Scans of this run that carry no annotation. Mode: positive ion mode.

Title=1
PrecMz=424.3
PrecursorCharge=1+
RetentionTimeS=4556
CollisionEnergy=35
144.1 / 24
147.2 / 25
149.1 / 10
151.1 / 15
157.0 / 21
161.2 / 28
163.3 / 15
165.1 / 13
175.1 / 49
176.1 / 10
177.1 / 18
179.1 / 13
180.3 / 11
189.2 / 35
190.2 / 12
192.5 / 10
193.2 / 25
194.2 / 9
203.1 / 13
207.2 / 12
211.2 / 11
221.2 / 35
239.2 / 15
241.2 / 16
245.3 / 100
246.4 / 29
253.2 / 12
263.2 / 61
264.3 / 26
269.0 / 33
295.3 / 16
309.3 / 12
365.3 / 20
397.4 / 10
406.8 / 11
407.4 / 10

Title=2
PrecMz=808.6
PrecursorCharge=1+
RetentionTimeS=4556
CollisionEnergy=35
381.4 / 4
496.2 / 3
539.3 / 4
563.6 / 3
650.4 / 70
651.4 / 30
690.6 / 62
691.5 / 55
751.5 / 2
754.5 / 17
755.4 / 18
772.5 / 55
773.5 / 100
774.2 / 4
790.7 / 95
791.6 / 76

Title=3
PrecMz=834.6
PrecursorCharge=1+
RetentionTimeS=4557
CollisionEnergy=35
265.8 / 6
552.8 / 3
625.2 / 7
676.5 / 53
677.6 / 18
694.8 / 3
716.4 / 62
717.6 / 40
753.4 / 3
780.4 / 16
781.5 / 24
791.6 / 8
798.6 / 50
799.5 / 51
816.5 / 100
817.5 / 79

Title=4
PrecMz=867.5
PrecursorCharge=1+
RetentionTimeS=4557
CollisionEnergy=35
459.4 / 60
473.8 / 19
589.2 / 31
762.6 / 45
795.4 / 91
805.8 / 15
848.5 / 100

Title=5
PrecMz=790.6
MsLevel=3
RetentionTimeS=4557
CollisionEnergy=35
505.9 / 7
754.5 / 16
772.5 / 100

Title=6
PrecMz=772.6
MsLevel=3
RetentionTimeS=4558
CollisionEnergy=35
754.5 / 100

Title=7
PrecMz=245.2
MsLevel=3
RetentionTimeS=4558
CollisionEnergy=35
90.9 / 39
112.1 / 62
135.2 / 90
138.0 / 100
147.3 / 69
167.2 / 45
175.3 / 38
216.4 / 31

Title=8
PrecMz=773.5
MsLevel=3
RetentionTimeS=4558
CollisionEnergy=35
595.4 / 100

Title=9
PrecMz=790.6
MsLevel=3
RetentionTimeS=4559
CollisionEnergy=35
744.6 / 6
754.7 / 10
772.6 / 100

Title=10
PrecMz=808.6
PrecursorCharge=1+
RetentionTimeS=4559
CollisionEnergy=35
438.3 / 2
650.5 / 60
690.5 / 48
754.5 / 13
757.8 / 3
772.6 / 63
790.5 / 100

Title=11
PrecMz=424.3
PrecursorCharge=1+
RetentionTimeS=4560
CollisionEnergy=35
123.1 / 9
133.1 / 12
144.1 / 6
147.1 / 9
149.1 / 11
150.1 / 5
151.0 / 7
156.9 / 8
161.1 / 20
162.9 / 13
165.2 / 14
175.2 / 18
176.1 / 6
179.1 / 25
181.2 / 13
189.1 / 19
193.1 / 19
194.2 / 7
195.1 / 6
203.3 / 8
207.2 / 10
241.1 / 15
245.2 / 100
246.2 / 21
253.1 / 6
255.3 / 20
263.2 / 48
264.3 / 9
267.1 / 9
269.2 / 18
281.3 / 6
283.1 / 17
295.2 / 18
309.2 / 12
365.2 / 16
366.2 / 5

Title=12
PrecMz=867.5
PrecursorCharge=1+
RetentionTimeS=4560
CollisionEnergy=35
277.9 / 100
381.0 / 31
709.8 / 22
790.3 / 73
850.5 / 23

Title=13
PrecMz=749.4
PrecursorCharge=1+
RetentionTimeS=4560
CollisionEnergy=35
221.3 / 2
251.3 / 4
256.0 / 4
283.1 / 4
313.3 / 32
339.4 / 7
349.1 / 5
393.2 / 3
395.1 / 4
436.9 / 10
437.5 / 9
475.2 / 18
480.3 / 8
481.5 / 4
489.6 / 40
493.1 / 69
505.4 / 3
507.4 / 45
511.2 / 29
548.5 / 3
567.3 / 2
577.6 / 6
585.7 / 3
607.4 / 5
608.2 / 3
634.9 / 4
651.6 / 23
660.2 / 2
689.8 / 3
706.7 / 6
713.5 / 10
731.3 / 100

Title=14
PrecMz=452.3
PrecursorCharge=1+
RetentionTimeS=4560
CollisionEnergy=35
311.2 / 100
434.4 / 10

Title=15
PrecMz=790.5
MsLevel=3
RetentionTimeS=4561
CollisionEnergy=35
336.3 / 12
650.6 / 25
772.4 / 100

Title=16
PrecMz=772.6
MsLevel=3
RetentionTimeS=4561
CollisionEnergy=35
241.2 / 14
348.1 / 100
399.5 / 93
422.9 / 49
496.6 / 93
713.7 / 80

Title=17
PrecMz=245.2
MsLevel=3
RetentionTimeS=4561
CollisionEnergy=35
119.3 / 53
133.2 / 13
134.9 / 100
147.0 / 70
161.2 / 67
175.1 / 91

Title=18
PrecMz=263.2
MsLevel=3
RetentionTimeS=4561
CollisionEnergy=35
121.0 / 8
137.2 / 11
149.1 / 10
161.2 / 8
178.9 / 11
189.1 / 19
190.0 / 14
207.5 / 7
221.3 / 8
245.4 / 100

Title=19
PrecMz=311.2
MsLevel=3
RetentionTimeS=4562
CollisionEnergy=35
91.0 / 11
92.9 / 14
95.0 / 11
98.5 / 4
108.7 / 21
110.9 / 5
121.1 / 36
125.1 / 4
127.3 / 12
134.9 / 10
149.2 / 43
163.1 / 13
177.2 / 34
219.0 / 100
237.3 / 30
255.3 / 5

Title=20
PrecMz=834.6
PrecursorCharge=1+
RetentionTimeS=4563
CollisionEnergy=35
256.2 / 2
410.3 / 3
453.9 / 4
493.8 / 2
676.1 / 43
676.8 / 43
693.4 / 4
716.4 / 96
717.1 / 3
761.1 / 3
775.7 / 2
780.5 / 27
798.5 / 95
816.0 / 12
816.6 / 100

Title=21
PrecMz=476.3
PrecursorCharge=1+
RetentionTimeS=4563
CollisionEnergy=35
163.9 / 3
335.4 / 60
415.4 / 3
439.1 / 3
458.3 / 100

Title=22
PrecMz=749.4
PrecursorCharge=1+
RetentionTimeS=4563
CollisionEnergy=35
251.2 / 5
261.1 / 5
279.4 / 4
283.1 / 4
313.3 / 20
339.1 / 9
349.1 / 18
357.2 / 4
383.0 / 3
393.2 / 4
419.3 / 22
437.3 / 37
475.3 / 7
481.3 / 6
489.5 / 52
493.2 / 100
505.6 / 4
507.5 / 66
511.2 / 15
549.5 / 3
554.1 / 5
555.4 / 5
566.2 / 2
577.4 / 3
580.7 / 3
593.5 / 9
649.9 / 6
651.6 / 27
657.5 / 3
687.7 / 2
706.4 / 9
708.0 / 15
713.5 / 8
717.7 / 3
731.2 / 59

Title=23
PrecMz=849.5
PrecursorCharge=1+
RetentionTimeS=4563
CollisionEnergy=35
236.2 / 10
467.0 / 6
485.5 / 9
587.6 / 4
589.6 / 100
665.1 / 8
804.8 / 10
830.5 / 66
831.4 / 48
832.2 / 27

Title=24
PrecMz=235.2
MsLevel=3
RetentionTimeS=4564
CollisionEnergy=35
117.1 / 100
123.2 / 29
146.4 / 45
152.8 / 61
189.2 / 24
217.0 / 51

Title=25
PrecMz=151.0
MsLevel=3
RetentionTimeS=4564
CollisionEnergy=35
74.3 / 100

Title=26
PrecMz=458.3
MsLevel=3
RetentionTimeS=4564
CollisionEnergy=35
154.7 / 16
159.1 / 5
173.2 / 5
185.1 / 21
187.0 / 8
205.5 / 10
208.9 / 3
217.3 / 7
233.2 / 14
243.1 / 21
245.8 / 16
261.2 / 100
304.3 / 31
319.2 / 3
335.3 / 16
341.6 / 7
346.4 / 5
414.7 / 33
415.4 / 96
440.5 / 10

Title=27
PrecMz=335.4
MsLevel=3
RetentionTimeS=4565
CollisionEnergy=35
105.1 / 5
132.9 / 13
158.9 / 31
161.2 / 7
162.8 / 16
170.8 / 7
173.0 / 7
177.2 / 17
193.1 / 37
201.2 / 24
215.3 / 21
217.1 / 11
233.2 / 8
237.4 / 39
239.1 / 12
243.4 / 100
245.2 / 26
261.3 / 36
289.2 / 11

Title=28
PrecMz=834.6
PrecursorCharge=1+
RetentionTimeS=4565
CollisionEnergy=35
357.4 / 2
359.9 / 3
676.4 / 49
677.1 / 3
693.5 / 2
716.7 / 40
780.6 / 11
798.5 / 61
800.7 / 3
816.5 / 100
817.3 / 5

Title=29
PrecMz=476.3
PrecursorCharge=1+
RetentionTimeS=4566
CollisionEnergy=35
243.1 / 4
261.2 / 3
335.3 / 39
415.2 / 7
458.3 / 100

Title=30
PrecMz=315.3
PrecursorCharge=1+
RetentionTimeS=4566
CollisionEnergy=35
213.1 / 2
279.3 / 62
297.2 / 100
306.4 / 4

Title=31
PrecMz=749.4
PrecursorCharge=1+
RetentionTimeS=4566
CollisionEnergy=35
291.0 / 17
313.2 / 9
321.2 / 7
415.5 / 12
424.6 / 4
475.3 / 21
478.7 / 7
489.4 / 52
493.2 / 38
507.5 / 100
511.1 / 46
587.1 / 8
608.8 / 26
713.2 / 46
731.5 / 37

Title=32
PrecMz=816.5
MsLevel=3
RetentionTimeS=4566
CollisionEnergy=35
310.5 / 21
778.1 / 34
780.7 / 21
794.0 / 11
798.5 / 100

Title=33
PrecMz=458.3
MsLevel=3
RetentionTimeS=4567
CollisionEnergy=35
155.1 / 5
159.2 / 6
197.9 / 6
204.9 / 8
243.3 / 25
261.2 / 64
269.3 / 10
304.5 / 37
307.3 / 4
331.2 / 5
333.3 / 4
347.2 / 9
415.2 / 100
429.4 / 6
440.7 / 6

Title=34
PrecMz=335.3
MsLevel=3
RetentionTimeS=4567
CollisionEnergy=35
103.2 / 8
114.2 / 7
119.2 / 38
135.0 / 43
145.1 / 17
147.1 / 20
161.4 / 10
163.2 / 53
165.2 / 8
175.2 / 58
215.3 / 27
220.9 / 31
243.3 / 100
251.1 / 13
255.3 / 13
261.3 / 50

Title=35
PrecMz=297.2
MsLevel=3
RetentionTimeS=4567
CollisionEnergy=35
169.0 / 2
261.3 / 8
279.3 / 100

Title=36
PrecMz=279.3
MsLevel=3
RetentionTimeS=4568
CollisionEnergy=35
95.0 / 4
108.8 / 26
121.0 / 6
123.1 / 25
125.2 / 8
130.9 / 5
133.0 / 4
135.0 / 5
137.2 / 31
145.1 / 6
149.1 / 7
151.1 / 12
153.1 / 21
161.2 / 7
163.1 / 5
167.2 / 4
172.9 / 33
177.4 / 3
179.0 / 10
183.0 / 3
190.7 / 3
195.1 / 13
197.2 / 12
205.2 / 9
209.3 / 11
223.1 / 26
233.0 / 14
237.0 / 7
243.2 / 54
261.2 / 100

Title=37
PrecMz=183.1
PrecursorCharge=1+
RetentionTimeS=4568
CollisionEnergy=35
129.0 / 10
146.9 / 46
164.9 / 100

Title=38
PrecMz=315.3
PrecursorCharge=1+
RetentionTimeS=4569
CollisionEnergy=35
279.3 / 52
297.2 / 100

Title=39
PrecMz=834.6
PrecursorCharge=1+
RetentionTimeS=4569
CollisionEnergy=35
512.3 / 3
534.7 / 4
651.6 / 3
673.5 / 3
676.5 / 53
716.4 / 70
780.5 / 15
798.6 / 85
815.8 / 8
816.6 / 100

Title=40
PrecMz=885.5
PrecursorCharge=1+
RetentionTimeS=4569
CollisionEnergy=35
557.1 / 100
581.6 / 21
603.0 / 67
766.7 / 35

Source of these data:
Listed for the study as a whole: food metagenome, blank sample
Acquired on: LTQ-FT (Thermo Fisher Scientific)
This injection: food: Pork hum; organism: food metagenome
Dataset: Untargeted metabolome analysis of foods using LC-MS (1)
